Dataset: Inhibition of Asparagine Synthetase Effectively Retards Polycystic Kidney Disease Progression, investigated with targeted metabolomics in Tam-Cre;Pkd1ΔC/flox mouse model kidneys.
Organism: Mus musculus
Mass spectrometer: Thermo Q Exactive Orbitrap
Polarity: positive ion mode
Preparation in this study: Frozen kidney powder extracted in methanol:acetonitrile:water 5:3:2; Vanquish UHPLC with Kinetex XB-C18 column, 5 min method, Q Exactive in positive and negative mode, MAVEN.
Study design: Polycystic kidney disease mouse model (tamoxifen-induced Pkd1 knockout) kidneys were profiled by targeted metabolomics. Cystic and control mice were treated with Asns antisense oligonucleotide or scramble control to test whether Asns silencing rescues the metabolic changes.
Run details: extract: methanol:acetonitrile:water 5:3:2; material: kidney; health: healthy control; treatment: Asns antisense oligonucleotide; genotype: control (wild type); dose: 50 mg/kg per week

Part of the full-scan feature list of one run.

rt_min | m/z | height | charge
0.99 | 98.512 | 6.2e6 | -
1.02 | 98.512 | 6.5e6 | -
1.03 | 98.512 | 6.6e6 | -
1.04 | 89.507 | 2.8e6 | -
1.05 | 89.507 | 3.1e6 | -
1.08 | 98.512 | 6.7e6 | -
1.08 | 89.507 | 3.2e6 | -
1.11 | 215.048 | 3.1e6 | -
1.12 | 89.507 | 3.0e6 | -
1.16 | 89.507 | 3.2e6 | -
1.16 | 98.512 | 6.8e6 | 1
1.22 | 89.507 | 3.3e6 | -
1.23 | 166.086 | 1.4e7 | -
1.23 | 98.512 | 7.1e6 | -
1.26 | 158.961 | 3.2e6 | -
1.27 | 98.512 | 7.2e6 | -
1.27 | 89.507 | 3.2e6 | -
1.30 | 158.961 | 3.1e6 | -
1.32 | 89.507 | 3.0e6 | -
1.37 | 89.507 | 3.2e6 | -
1.40 | 158.961 | 3.7e6 | 1
1.40 | 120.081 | 2.2e6 | -
1.41 | 120.081 | 2.2e6 | 1
1.42 | 166.086 | 1.8e7 | 1
1.43 | 89.507 | 3.2e6 | -
1.43 | 98.512 | 7.3e6 | -
1.44 | 98.512 | 6.6e6 | -
1.46 | 89.507 | 2.9e6 | -
1.48 | 89.507 | 3.1e6 | -
1.48 | 98.512 | 6.2e6 | -
1.51 | 89.507 | 3.1e6 | -
1.52 | 98.512 | 6.8e6 | -
1.56 | 98.512 | 6.3e6 | -
1.56 | 89.507 | 3.1e6 | -
1.61 | 98.512 | 6.2e6 | -
1.63 | 89.507 | 2.9e6 | -
1.64 | 158.961 | 3.8e6 | -
1.65 | 98.512 | 6.2e6 | -
1.69 | 98.512 | 6.0e6 | -
1.72 | 220.118 | 2.4e6 | 1
1.75 | 311.160 | 4.3e6 | 1
1.75 | 298.097 | 9.8e6 | 1
1.75 | 98.512 | 6.5e6 | -
1.75 | 229.155 | 2.2e6 | 1
1.76 | 239.149 | 1.2e7 | 1
1.76 | 261.131 | 7.5e6 | 1
1.76 | 187.144 | 2.8e6 | 1
1.76 | 256.175 | 2.7e6 | 1
1.77 | 205.097 | 7.6e7 | 1
1.77 | 188.071 | 5.3e7 | 1
1.77 | 178.134 | 4.7e6 | 1
1.77 | 261.144 | 3.5e6 | 1
1.77 | 300.202 | 1.5e7 | 1
1.77 | 305.157 | 8.8e6 | 1
1.77 | 231.170 | 2.7e6 | 1
1.77 | 247.100 | 2.6e6 | 1
1.78 | 283.175 | 1.1e7 | 1
1.78 | 206.045 | 4.6e6 | 1
1.78 | 305.077 | 2.7e6 | -
1.79 | 344.228 | 1.4e7 | 1
1.79 | 327.201 | 5.2e6 | 1
1.79 | 349.183 | 4.3e6 | 1
1.79 | 388.254 | 1.1e7 | 1
1.79 | 246.170 | 5.6e6 | 1
1.79 | 377.146 | 4.3e6 | 1
1.79 | 245.186 | 3.2e6 | 1
1.79 | 371.228 | 3.0e6 | 1
1.79 | 393.209 | 2.7e6 | 1
1.79 | 195.076 | 2.3e6 | 1
1.79 | 239.139 | 2.2e6 | -
1.80 | 190.050 | 9.9e6 | 1
1.80 | 432.280 | 8.0e6 | 1
1.80 | 226.144 | 4.5e6 | 1
1.80 | 415.254 | 2.1e6 | -
1.80 | 520.333 | 7.6e6 | 1
1.80 | 476.307 | 7.6e6 | 1
1.80 | 210.135 | 4.8e6 | -
1.80 | 503.306 | 2.1e6 | 1
1.81 | 181.061 | 8.6e6 | 1
1.81 | 564.359 | 8.4e6 | 1
1.81 | 608.385 | 6.9e6 | 1
1.81 | 263.103 | 5.4e6 | 1
1.81 | 431.097 | 3.3e6 | 1
1.81 | 289.139 | 2.2e6 | 1
1.81 | 547.333 | 2.1e6 | 1
1.81 | 160.097 | 9.7e6 | 1
1.81 | 652.412 | 5.5e6 | 1
1.81 | 241.204 | 5.2e6 | 2
1.81 | 225.160 | 4.9e6 | 1
1.81 | 279.134 | 4.3e6 | 1
1.81 | 114.092 | 3.3e6 | -
1.81 | 357.236 | 2.6e6 | -
1.81 | 318.196 | 2.5e6 | 2
1.82 | 362.222 | 3.9e6 | 2
1.82 | 340.209 | 3.8e6 | 2
1.82 | 370.735 | 3.4e6 | 2
1.82 | 696.438 | 3.2e6 | 1
1.82 | 379.249 | 3.0e6 | 2
1.82 | 348.722 | 2.7e6 | 2
1.82 | 401.262 | 2.5e6 | 2
1.82 | 423.275 | 2.4e6 | 2
1.82 | 277.074 | 2.3e6 | 1
1.82 | 392.749 | 4.0e6 | 2
1.82 | 384.235 | 3.9e6 | 2
1.82 | 406.248 | 3.6e6 | 2
1.82 | 428.261 | 3.2e6 | 2
1.82 | 414.762 | 3.2e6 | 2
1.82 | 436.775 | 3.1e6 | 2
1.83 | 458.788 | 3.0e6 | 2
1.83 | 480.801 | 2.8e6 | 2
1.83 | 450.275 | 2.7e6 | 2
1.83 | 472.288 | 2.7e6 | 2
1.83 | 502.814 | 2.6e6 | 2
1.83 | 494.301 | 2.2e6 | 2
1.83 | 175.148 | 1.7e7 | 1
1.83 | 180.066 | 9.0e6 | 1
1.83 | 447.092 | 3.5e6 | 1
1.83 | 297.144 | 2.5e6 | 1
1.83 | 546.841 | 2.2e6 | 2
1.83 | 599.380 | 2.2e6 | 2
1.83 | 538.327 | 2.2e6 | 2
1.83 | 577.367 | 2.2e6 | 2
1.83 | 516.314 | 2.1e6 | 2
1.83 | 524.827 | 2.0e6 | -
1.83 | 560.340 | 2.0e6 | 2
1.83 | 568.854 | 2.0e6 | 2
1.84 | 449.108 | 1.8e7 | 1
1.84 | 273.076 | 4.6e6 | 1
1.84 | 621.393 | 2.4e6 | 2
1.84 | 643.406 | 2.1e6 | 2
1.84 | 436.160 | 4.4e6 | 1
1.84 | 342.264 | 3.5e6 | 1
1.84 | 226.144 | 2.1e6 | -
1.85 | 194.081 | 5.3e7 | 1
1.85 | 239.139 | 2.2e6 | -
1.85 | 233.092 | 8.1e6 | 1
1.86 | 110.020 | 9.5e6 | -
1.86 | 98.512 | 8.5e6 | -
1.86 | 299.149 | 7.1e6 | 1
1.86 | 165.076 | 4.2e6 | 1
1.86 | 315.144 | 2.0e6 | 1
1.87 | 297.144 | 3.7e6 | 1
1.88 | 89.507 | 4.4e6 | -
1.88 | 245.092 | 3.8e6 | 1
1.88 | 170.060 | 3.0e6 | 1
1.88 | 539.249 | 2.7e6 | 1
1.89 | 98.512 | 9.4e6 | -
1.89 | 270.170 | 4.1e6 | 1
1.89 | 111.020 | 5.9e6 | -
1.89 | 520.340 | 5.6e6 | 1
1.89 | 115.075 | 2.9e6 | 1
1.89 | 113.964 | 2.2e6 | -
1.89 | 231.105 | 1.0e7 | 1
1.89 | 246.243 | 3.2e6 | 1
1.89 | 253.087 | 2.1e6 | 1
1.90 | 98.512 | 9.1e6 | -
1.90 | 239.139 | 2.7e6 | 1
1.90 | 154.990 | 2.5e6 | -
1.91 | 403.233 | 3.4e6 | -
1.91 | 463.124 | 5.8e6 | 1
1.92 | 89.507 | 5.0e6 | -
1.93 | 110.020 | 1.2e7 | -
1.93 | 112.018 | 2.7e6 | -
1.93 | 110.020 | 1.2e7 | -
1.93 | 111.020 | 6.9e6 | -
1.94 | 109.101 | 4.0e6 | 1
1.94 | 185.115 | 2.3e6 | 1
1.94 | 163.133 | 2.1e6 | 1
1.94 | 318.279 | 2.3e6 | -
1.96 | 80.050 | 3.7e6 | -
1.97 | 274.274 | 1.3e7 | 1
1.97 | 301.285 | 7.7e6 | 1
1.97 | 363.217 | 2.4e6 | 1
1.97 | 230.248 | 2.3e6 | 1
1.98 | 244.191 | 5.2e6 | 1
1.98 | 226.180 | 4.9e6 | 1
1.99 | 288.253 | 3.4e7 | 1
1.99 | 496.340 | 1.0e7 | 1
2.00 | 320.295 | 2.1e6 | 1
2.00 | 344.280 | 2.1e6 | 1
2.02 | 230.248 | 1.5e7 | 1
2.02 | 429.217 | 4.2e6 | 1
2.02 | 372.232 | 7.3e6 | 1
2.02 | 80.050 | 5.4e6 | -
2.03 | 343.295 | 9.0e6 | 1
2.03 | 276.269 | 2.0e6 | 1
2.03 | 370.295 | 2.4e6 | 1
2.04 | 703.575 | 7.0e6 | 1
2.04 | 331.248 | 3.0e6 | 1
2.04 | 246.152 | 2.3e6 | 1
2.05 | 80.050 | 6.0e6 | -
2.05 | 522.356 | 2.2e6 | 1
2.06 | 396.311 | 3.0e6 | 1
2.06 | 85.076 | 2.4e6 | -
2.07 | 214.253 | 6.8e6 | 1
2.08 | 496.340 | 5.8e7 | 1
2.08 | 300.290 | 6.1e6 | 1
2.09 | 524.371 | 3.5e7 | 1
2.09 | 228.196 | 4.6e6 | 1
2.09 | 372.311 | 7.6e6 | 1
2.10 | 240.269 | 7.3e6 | 1
2.10 | 163.112 | 3.6e6 | 1
2.10 | 272.258 | 2.6e6 | 1
2.10 | 387.180 | 2.4e6 | 1
2.11 | 304.300 | 5.3e8 | 1
2.11 | 91.054 | 2.2e6 | 1
2.11 | 258.279 | 3.8e6 | 1
2.12 | 124.087 | 2.3e6 | -
2.12 | 792.590 | 1.7e7 | 1
2.12 | 758.570 | 7.5e6 | 1
2.12 | 734.570 | 7.1e6 | 1
2.12 | 782.570 | 7.1e6 | 1
2.12 | 810.601 | 6.8e6 | 1
2.12 | 760.586 | 6.5e6 | 1
2.12 | 398.326 | 6.2e6 | 1
2.12 | 786.601 | 4.5e6 | 1
2.12 | 784.586 | 2.9e6 | 1
2.12 | 818.606 | 2.8e6 | 1
2.12 | 808.585 | 2.8e6 | 1
2.12 | 834.601 | 2.1e6 | 1
2.13 | 80.050 | 8.4e6 | -
2.13 | 98.512 | 3.0e6 | -
2.13 | 111.020 | 2.6e6 | -
2.14 | 448.342 | 1.5e7 | 1
2.14 | 110.020 | 6.0e6 | -
2.15 | 387.193 | 6.6e6 | 1
2.16 | 424.342 | 2.4e7 | 1
2.16 | 80.050 | 9.2e6 | -
2.16 | 158.154 | 6.1e6 | 1
2.16 | 415.212 | 8.8e6 | 1
2.16 | 522.356 | 2.4e6 | 1
2.16 | 266.284 | 2.2e6 | 1
2.16 | 432.238 | 4.4e6 | 1
2.16 | 113.071 | 2.3e6 | -
2.18 | 85.076 | 4.6e6 | -
2.18 | 83.061 | 3.8e6 | -
2.19 | 124.087 | 2.3e6 | -
2.20 | 179.107 | 2.7e6 | 1
2.24 | 288.253 | 6.5e7 | 1
2.25 | 242.284 | 2.2e7 | 1
2.25 | 83.061 | 6.7e6 | 1
2.25 | 85.076 | 6.5e6 | -
2.25 | 400.342 | 1.8e7 | 1
2.26 | 195.102 | 6.0e6 | 1
2.27 | 244.227 | 4.9e6 | 1
2.28 | 83.061 | 7.1e6 | -
2.28 | 85.076 | 6.6e6 | 1
2.28 | 493.353 | 2.1e6 | 2
2.29 | 471.340 | 2.8e6 | 2
2.29 | 113.071 | 4.7e6 | -
2.29 | 124.087 | 4.3e6 | -
2.29 | 99.055 | 2.8e6 | -
2.29 | 449.327 | 2.6e6 | 2
2.30 | 268.300 | 1.7e7 | 1
2.31 | 332.331 | 3.8e7 | 1
2.31 | 748.543 | 2.1e6 | 1
2.31 | 426.358 | 6.7e6 | -
2.31 | 704.516 | 2.3e6 | 1
2.33 | 80.050 | 1.3e7 | -
2.33 | 110.020 | 5.6e6 | -
2.33 | 660.490 | 2.8e6 | 1
2.33 | 74.096 | 2.0e6 | -
2.33 | 616.463 | 3.1e6 | 1
2.33 | 502.293 | 2.4e6 | 1
2.34 | 572.437 | 3.0e6 | 1
2.34 | 796.542 | 2.4e6 | 1
2.34 | 546.364 | 2.2e6 | 1
2.34 | 80.050 | 1.0e7 | -
2.34 | 752.516 | 4.5e6 | 1
2.34 | 528.411 | 2.0e6 | 1
2.35 | 708.490 | 7.6e6 | 1
2.36 | 664.463 | 1.4e7 | 1
2.36 | 669.419 | 2.9e6 | 1
2.36 | 395.363 | 2.2e6 | 1
2.37 | 620.437 | 1.8e7 | 1
2.37 | 625.392 | 3.8e6 | 1
2.37 | 396.332 | 3.6e6 | 1
2.37 | 401.287 | 2.6e6 | 1
2.37 | 576.411 | 3.3e7 | 1
2.37 | 581.366 | 7.2e6 | 1
2.37 | 352.306 | 5.0e6 | 1
2.37 | 357.261 | 4.7e6 | 1
2.37 | 335.279 | 2.2e6 | 1
2.38 | 532.384 | 3.4e7 | 1
2.38 | 537.340 | 9.8e6 | 1
2.38 | 83.061 | 9.0e6 | -
2.38 | 113.071 | 5.6e6 | -
2.38 | 124.087 | 5.2e6 | 1
2.38 | 81.045 | 5.2e6 | -
2.38 | 99.055 | 2.5e6 | -
2.38 | 399.251 | 2.4e6 | 1
2.38 | 488.358 | 2.4e7 | 1
2.38 | 493.314 | 1.3e7 | 1
2.38 | 85.076 | 8.1e6 | -
2.38 | 140.082 | 2.3e6 | 1
2.39 | 444.332 | 2.1e7 | 1
2.39 | 449.287 | 1.5e7 | 1
2.39 | 400.306 | 1.1e7 | 1
2.39 | 405.261 | 9.1e6 | 1
2.40 | 356.280 | 3.8e6 | 1
2.40 | 361.235 | 2.8e6 | 1
2.40 | 80.050 | 1.4e7 | -
2.40 | 83.061 | 7.1e6 | -
2.40 | 113.071 | 4.6e6 | 1
2.40 | 124.087 | 4.2e6 | -
2.40 | 99.055 | 2.2e6 | -
2.41 | 583.736 | 2.1e6 | 3
2.42 | 80.050 | 1.9e7 | -
2.43 | 85.076 | 8.9e6 | -
2.43 | 113.071 | 4.1e6 | -
2.43 | 99.055 | 2.4e6 | -
2.44 | 80.050 | 1.7e7 | -
2.46 | 80.050 | 1.7e7 | -
2.46 | 326.378 | 3.7e6 | 1
2.47 | 113.071 | 3.9e6 | -
2.47 | 83.061 | 4.6e6 | -
2.48 | 80.050 | 1.9e7 | -
2.51 | 80.050 | 1.7e7 | -
2.52 | 83.061 | 6.3e6 | -
2.52 | 124.087 | 4.5e6 | -
2.52 | 284.331 | 4.4e6 | 1
2.54 | 85.076 | 6.2e6 | -
2.54 | 80.050 | 1.8e7 | -
2.55 | 298.347 | 6.3e6 | -
2.55 | 531.408 | 2.2e6 | -
2.56 | 85.076 | 5.1e6 | -
2.56 | 85.076 | 4.4e6 | -
2.56 | 124.087 | 2.9e6 | -
2.59 | 80.050 | 1.7e7 | -
2.60 | 83.061 | 6.4e6 | -
2.60 | 85.076 | 6.4e6 | -
2.60 | 113.071 | 4.7e6 | -
2.61 | 124.087 | 4.9e6 | -
2.61 | 80.050 | 1.8e7 | -
2.61 | 512.416 | 2.8e6 | 1
2.62 | 81.045 | 4.8e6 | -
2.62 | 468.389 | 3.8e6 | 1
2.63 | 81.045 | 3.7e6 | -
2.63 | 424.363 | 2.9e6 | 1
2.65 | 99.055 | 2.8e6 | -
2.65 | 85.076 | 6.6e6 | -
2.66 | 80.050 | 1.9e7 | -
2.66 | 338.342 | 2.3e6 | 1
2.68 | 83.061 | 5.8e6 | -
2.69 | 124.087 | 4.7e6 | -
2.70 | 80.050 | 1.7e7 | 1
2.70 | 80.050 | 2.2e7 | 1
2.70 | 110.020 | 3.0e6 | -
2.71 | 80.050 | 1.7e7 | 1
2.71 | 81.045 | 4.1e6 | -
2.72 | 85.076 | 6.6e6 | -
2.73 | 83.061 | 5.0e6 | -
2.74 | 99.055 | 2.9e6 | -
2.75 | 124.087 | 4.6e6 | -
2.75 | 80.050 | 1.9e7 | -
2.75 | 110.020 | 2.9e6 | -
2.76 | 526.431 | 2.4e6 | 1
2.77 | 81.045 | 4.7e6 | -
2.77 | 113.071 | 3.9e6 | -
2.77 | 482.405 | 3.3e6 | 1
2.77 | 85.076 | 7.1e6 | -
2.78 | 438.379 | 3.3e6 | 1
2.78 | 443.334 | 2.2e6 | 1
2.79 | 394.353 | 2.9e6 | 1
2.80 | 113.071 | 4.0e6 | -
2.80 | 85.076 | 6.5e6 | -
2.81 | 83.061 | 6.1e6 | -
2.84 | 80.050 | 1.9e7 | -
2.86 | 113.071 | 3.6e6 | -
2.87 | 80.050 | 1.9e7 | -
2.88 | 80.050 | 1.9e7 | -
2.89 | 80.050 | 1.5e7 | -
2.89 | 85.076 | 5.5e6 | -
2.89 | 81.045 | 3.8e6 | -
2.91 | 85.076 | 7.2e6 | 1
2.91 | 83.061 | 6.4e6 | -
2.93 | 83.061 | 5.4e6 | -
2.93 | 124.087 | 4.9e6 | -
2.94 | 80.050 | 1.7e7 | -
2.96 | 85.076 | 6.0e6 | -
2.96 | 113.071 | 3.9e6 | -
2.97 | 81.045 | 4.1e6 | -
2.97 | 80.050 | 1.7e7 | -
2.98 | 80.050 | 1.3e7 | -
3.00 | 124.087 | 4.5e6 | -
3.01 | 80.050 | 1.6e7 | -
3.03 | 81.045 | 5.6e6 | -
3.03 | 83.061 | 6.6e6 | -
3.04 | 85.076 | 5.7e6 | -
3.05 | 80.050 | 1.6e7 | -
3.06 | 80.050 | 1.9e7 | -
3.10 | 80.050 | 1.6e7 | -
3.11 | 85.076 | 8.4e6 | -
3.11 | 83.061 | 7.6e6 | -
3.11 | 124.087 | 6.0e6 | -
3.11 | 81.045 | 6.0e6 | -
3.11 | 113.071 | 5.3e6 | 1
3.11 | 99.055 | 3.7e6 | -
3.12 | 80.050 | 1.7e7 | -
3.14 | 87.092 | 2.0e6 | -
